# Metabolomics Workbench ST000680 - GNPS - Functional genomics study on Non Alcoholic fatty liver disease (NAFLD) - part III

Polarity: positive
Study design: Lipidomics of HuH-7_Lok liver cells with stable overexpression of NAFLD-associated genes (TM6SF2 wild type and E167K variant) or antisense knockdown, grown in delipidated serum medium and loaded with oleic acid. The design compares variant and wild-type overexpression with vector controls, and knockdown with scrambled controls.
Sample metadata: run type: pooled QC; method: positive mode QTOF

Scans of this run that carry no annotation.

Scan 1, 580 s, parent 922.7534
MZ	int
576.504	1
577.512	2
603.533	9
604.536	25
605.541	29
606.548	1
607.547	1
632.568	1
633.569	1
887.796	17
905.803	7
922.760	100

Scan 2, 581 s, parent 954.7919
MZ	int
339.288	4
601.523	4
603.534	12
619.530	3
637.492	5
637.516	2
655.503	32
796.639	2
883.767	2
919.755	17
937.771	6
954.793	100

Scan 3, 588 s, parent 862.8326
MZ	int
88.113	51
549.488	10
551.497	5
563.466	9
575.502	100
577.520	21
603.534	48
845.759	10

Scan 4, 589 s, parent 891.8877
MZ	int
88.113	9
339.290	1
522.523	1
546.462	1
547.471	3
550.489	1
573.492	1
574.484	2
575.505	1
576.499	3
577.519	6
578.520	11
591.494	4
592.499	8
603.530	3
604.538	7
605.540	1
617.505	1
618.517	3
620.531	1
621.488	1
622.490	1
804.774	6
809.658	1
856.751	2
874.751	6
875.744	1
891.883	100

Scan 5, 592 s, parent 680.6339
MZ	int
409.382	4
495.265	16
551.329	18
607.387	27
663.454	100
680.633	17

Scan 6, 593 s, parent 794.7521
MZ	int
493.424	15
494.430	42
495.434	43
496.445	15
497.445	13
519.442	8
520.444	24
521.453	53
522.460	94
523.464	100
547.468	9
548.476	35
549.481	52
550.493	39
551.495	48
575.504	5
576.509	23
577.512	37
578.522	9
579.527	14
605.542	8
777.683	9

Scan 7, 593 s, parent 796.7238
MZ	int
494.425	2
495.432	5
496.438	5
497.440	4
498.449	2
499.449	1
521.450	4
522.455	5
522.477	2
523.464	13
524.467	13
525.470	7
526.493	1
549.464	3
549.489	3
550.458	1
550.487	5
551.489	8
552.500	5
553.500	4
577.522	2
578.515	3
579.518	2
580.531	1
605.536	1
606.549	1
779.685	1
796.722	100

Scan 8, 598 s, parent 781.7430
MZ	int
197.080	25
481.424	34
482.428	56
493.429	6
494.425	13
495.439	22
496.443	34
507.440	49
508.444	86
509.455	57
510.460	100
521.456	34
522.459	71
523.472	12
524.474	21
535.474	38
536.476	92
537.487	13
538.491	34
549.486	22
550.492	52
563.503	21
564.509	54
577.521	10
578.522	34
764.688	7

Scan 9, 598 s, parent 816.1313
MZ	int
184.079	9
233.197	10
355.065	4
508.465	20
516.506	34
521.445	15
522.472	10
545.451	73
547.463	100
547.505	25
549.494	58
573.488	10
589.506	16
799.694	18

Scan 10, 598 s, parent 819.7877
MZ	int
311.259	7
339.290	5
496.443	6
519.440	36
520.444	58
521.456	25
522.459	42
545.457	11
546.460	22
547.472	60
548.474	100
549.487	43
550.490	77
573.488	13
574.491	31
575.503	39
576.506	82
577.519	4
578.522	9
602.522	9
603.535	7
604.538	20
802.699	16
817.109	4

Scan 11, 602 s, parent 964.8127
MZ	int
88.113	100
102.127	8
367.329	5
573.476	6
575.509	21
603.543	4
629.535	4
651.527	5
653.552	6
947.655	22
947.811	5
961.731	4

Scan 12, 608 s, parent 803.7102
MZ	int
521.457	17
523.477	3
547.475	8
549.485	45
575.494	2
575.514	7
577.518	6
577.550	2
603.540	3
785.730	3
803.710	100

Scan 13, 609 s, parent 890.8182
MZ	int
88.113	26
577.519	31
591.498	1
603.531	4
605.548	6
873.752	4
890.810	100

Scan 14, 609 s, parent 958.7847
MZ	int
102.128	2
129.102	1
264.269	1
339.285	1
385.274	1
611.500	1
612.610	3
613.512	9
615.533	1
623.510	1
635.503	5
635.548	1
637.511	1
649.516	4
649.553	1
659.497	1
673.530	1
876.703	2
923.747	1
940.846	13
941.749	3
955.712	1
958.794	100

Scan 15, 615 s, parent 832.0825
MZ	int
221.088	25
281.054	46
295.101	8
341.028	37
355.074	100
369.130	4
415.033	22
429.081	9
525.477	20
533.461	15
561.478	26
563.502	58
577.512	34
603.554	16

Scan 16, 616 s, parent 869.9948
MZ	int
88.110	5
88.117	33
89.077	5
89.117	16
201.157	8
233.196	17
289.253	30
313.271	13
547.477	100
549.511	20
571.497	43
573.477	14
573.510	15
587.503	23
597.490	21
597.516	11
599.500	18
601.528	85
603.537	71
605.534	14
615.509	11
627.513	7
768.541	12
768.577	8
839.681	6
851.733	33
853.710	19
853.746	40

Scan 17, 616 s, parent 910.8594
MZ	int
275.236	7
337.276	6
339.289	21
561.490	8
563.500	26
565.520	7
573.486	20
575.503	70
577.522	15
585.489	6
587.503	80
589.520	63
599.505	11
601.521	100
603.530	24
611.504	91
613.520	56
615.534	11
625.519	28
627.537	10
637.522	12
639.534	32
641.549	42
651.538	8
875.751	10
892.849	32
893.761	98
907.878	7

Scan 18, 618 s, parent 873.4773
MZ	int
339.290	6
549.489	34
550.492	45
573.487	53
574.491	68
575.502	8
576.505	13
577.519	6
578.522	11
599.504	7
600.507	13
601.517	10
602.522	17
603.534	80
604.537	100
628.537	6
838.734	5
856.747	19

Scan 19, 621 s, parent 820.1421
MZ	int
521.453	10
523.457	10
547.482	60
549.479	60
549.508	42
551.510	100
575.495	22

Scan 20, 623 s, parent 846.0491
MZ	int
235.210	10
547.464	35
547.481	19
549.471	11
549.511	11
563.491	23
573.490	15
574.494	12
575.500	89
575.540	12
576.502	6
577.520	100
591.519	12
601.541	12
603.505	12
603.547	35

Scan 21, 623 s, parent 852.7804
MZ	int
549.485	1
550.493	4
551.495	11
552.496	15
553.501	9
554.512	2
555.515	1
576.508	3
577.509	7
578.514	12
579.521	14
580.530	12
581.532	8
604.532	1
605.528	1
605.545	1
606.545	2
607.549	2
852.783	100

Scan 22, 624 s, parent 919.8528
MZ	int
88.113	17
613.893	25
614.895	52
615.897	14
919.850	100

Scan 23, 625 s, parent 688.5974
MZ	int
369.352	100

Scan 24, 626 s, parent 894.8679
MZ	int
88.113	2
262.254	3
264.268	6
390.386	1
544.492	1
581.535	1
591.542	1
597.518	1
610.601	2
612.509	1
612.612	10
618.557	1
626.532	1
709.608	1
859.724	1
879.754	6
891.956	1
894.861	100

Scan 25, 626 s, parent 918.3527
MZ	int
612.885	10
613.892	83
614.896	11
918.354	100

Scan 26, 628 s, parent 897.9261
MZ	int
88.115	32
537.495	36
549.489	63
550.483	54
551.515	76
563.491	41
563.518	100
565.521	36
574.489	73
574.503	37
575.496	73
576.501	51
577.505	37
577.533	83
590.517	28
591.532	47
598.488	37
598.603	75
599.494	28
599.528	38
601.512	32
615.524	48
625.524	57
627.524	67
627.554	38
628.511	29
880.746	91
881.749	63

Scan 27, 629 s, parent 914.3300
MZ	int
339.288	6
575.504	7
577.514	7
578.519	12
589.512	26
590.522	18
591.534	11
601.509	5
601.531	5
603.536	40
604.535	16
609.866	16
610.874	17
611.887	7
612.885	8
613.512	5
614.517	12
615.532	100
617.548	14
627.532	6
629.550	14
632.635	18
643.564	7
650.653	7
896.781	5
896.877	9
897.789	17
914.326	53

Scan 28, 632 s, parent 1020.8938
MZ	int
88.114	11
552.493	7
552.520	15
577.520	15
578.520	29
603.549	8
703.656	6
704.467	4
705.453	8
705.495	6
850.813	7
856.715	7
881.769	18
935.783	7
960.716	10
960.754	13
960.792	10
1002.729	20
1003.718	100
1003.769	8

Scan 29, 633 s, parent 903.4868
MZ	int
265.252	6
603.533	100
604.537	66
886.795	15

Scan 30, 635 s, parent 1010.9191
MZ	int
88.115	3
102.127	12
603.540	10
604.537	2
909.757	6
1010.908	100

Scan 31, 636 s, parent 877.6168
MZ	int
575.503	6
576.508	10
577.520	78
578.523	100
603.536	41
604.539	68
605.552	6
606.555	12
860.779	10

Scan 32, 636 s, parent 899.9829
MZ	int
265.271	17
289.251	18
313.276	14
339.280	14
393.398	18
575.508	57
576.506	30
576.525	42
577.522	87
578.510	13
599.502	16
600.493	25
600.519	21
601.521	92
602.526	26
603.522	100
604.537	11
616.640	11
627.539	31
628.524	16
628.554	13
629.543	24
864.735	16
881.762	24
882.760	34
882.790	11
883.743	12
883.779	28

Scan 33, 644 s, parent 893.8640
MZ	int
565.508	6
567.526	4
577.516	4
578.523	7
579.524	12
580.531	10
591.528	25
592.538	65
593.542	100
594.544	82
603.531	6
604.539	19
605.541	47
606.541	42
607.561	13
608.565	8
619.552	15
620.564	12
876.796	5

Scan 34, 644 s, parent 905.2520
MZ	int
577.519	29
578.522	6
603.534	35
604.538	38
605.546	100
606.551	16
631.566	24
632.567	5
887.799	5

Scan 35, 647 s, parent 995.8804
MZ	int
59.063	3
590.519	1
604.550	1
656.572	1
695.620	1
696.585	2
696.618	1
708.586	1
708.604	1
910.743	1
910.791	10
935.794	3
935.824	1
937.771	1
937.820	2
977.933	1
978.857	3
978.890	2
995.876	100

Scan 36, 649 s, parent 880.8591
MZ	int
577.519	24
578.523	76
579.529	100
580.539	71
581.542	74
605.549	18
606.555	61
607.559	73
608.568	4
609.573	6

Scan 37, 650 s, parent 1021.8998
MZ	int
59.061	2
590.542	1
592.552	2
654.557	1
668.565	1
673.600	3
722.611	3
936.778	3
936.825	16
939.824	5
961.833	4
963.802	2
963.852	2
977.810	1
1004.865	8
1004.925	2
1021.901	100

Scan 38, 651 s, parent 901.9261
MZ	int
339.291	9
340.292	5
575.508	9
576.503	8
577.527	24
578.529	37
601.521	47
602.522	100
603.534	59
604.536	52
619.560	7
627.531	6
628.535	11
630.558	9
631.579	7
884.787	20
885.791	5

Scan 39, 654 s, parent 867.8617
MZ	int
566.520	5
579.534	61
580.537	100

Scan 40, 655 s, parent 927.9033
MZ	int
289.254	6
339.289	9
340.293	5
602.520	5
603.534	53
604.535	100
627.525	13
627.546	7
628.537	51
629.543	6
630.556	6
645.576	6
892.779	5
910.796	26

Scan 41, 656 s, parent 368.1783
MZ	int
88.113	100
89.116	68
90.122	14
135.115	11
163.147	12
202.163	9
203.174	13
227.192	5

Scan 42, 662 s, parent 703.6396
MZ	int
147.121	1
149.138	1
161.131	1
184.073	6
189.162	1
201.158	1
217.191	1
243.210	1
273.263	1
287.274	1
301.308	1
333.293	1
335.296	3
367.336	7
369.348	14
415.348	2
415.371	1
429.367	2
455.375	2
495.416	4
537.482	1
549.460	2
703.636	100

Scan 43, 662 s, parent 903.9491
MZ	int
603.536	53
604.540	100
886.790	7

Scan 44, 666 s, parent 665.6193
MZ	int
149.130	2
175.143	1
189.164	3
217.184	4
247.241	2
259.232	2
271.239	2
301.294	16
313.286	7
341.304	2
369.346	2
377.329	5
383.367	14
497.275	3
499.448	1
553.335	2
553.357	1
608.399	5
609.379	3
630.523	1
630.540	6
648.538	1
665.617	100

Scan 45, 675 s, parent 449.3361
MZ	int
59.063	50
449.336	100

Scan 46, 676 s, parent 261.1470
MZ	int
88.109	12
98.974	100
99.978	38
99.988	38
141.052	15
184.104	68
201.073	36

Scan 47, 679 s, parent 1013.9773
MZ	int
601.518	18
602.523	26
603.536	22
604.539	30
629.551	23
630.554	36
632.569	4
658.581	4
686.615	8
687.628	25
688.632	49
713.645	48
714.648	100
715.660	16
716.663	37
740.658	5
742.677	7
978.894	7
996.905	42
1010.689	4

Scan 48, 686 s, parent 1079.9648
MZ	int
59.063	2
715.635	1
800.754	1
801.731	1
994.887	10
1019.816	1
1019.858	1
1019.895	1
1021.917	1
1076.528	1
1079.965	100

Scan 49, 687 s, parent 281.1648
MZ	int
121.027	4
149.023	58
150.026	92
151.029	100
206.088	11
207.092	23
281.166	23

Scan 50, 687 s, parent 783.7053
MZ	int
146.985	1
161.131	1
184.072	4
287.264	2
327.313	1
369.349	5
369.363	1
413.340	2
415.352	3
600.482	2
600.509	2
724.505	10
783.701	100

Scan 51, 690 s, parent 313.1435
MZ	int
91.055	59
133.071	5
149.023	100
205.084	26
212.140	4
239.063	6
253.198	5
269.035	6
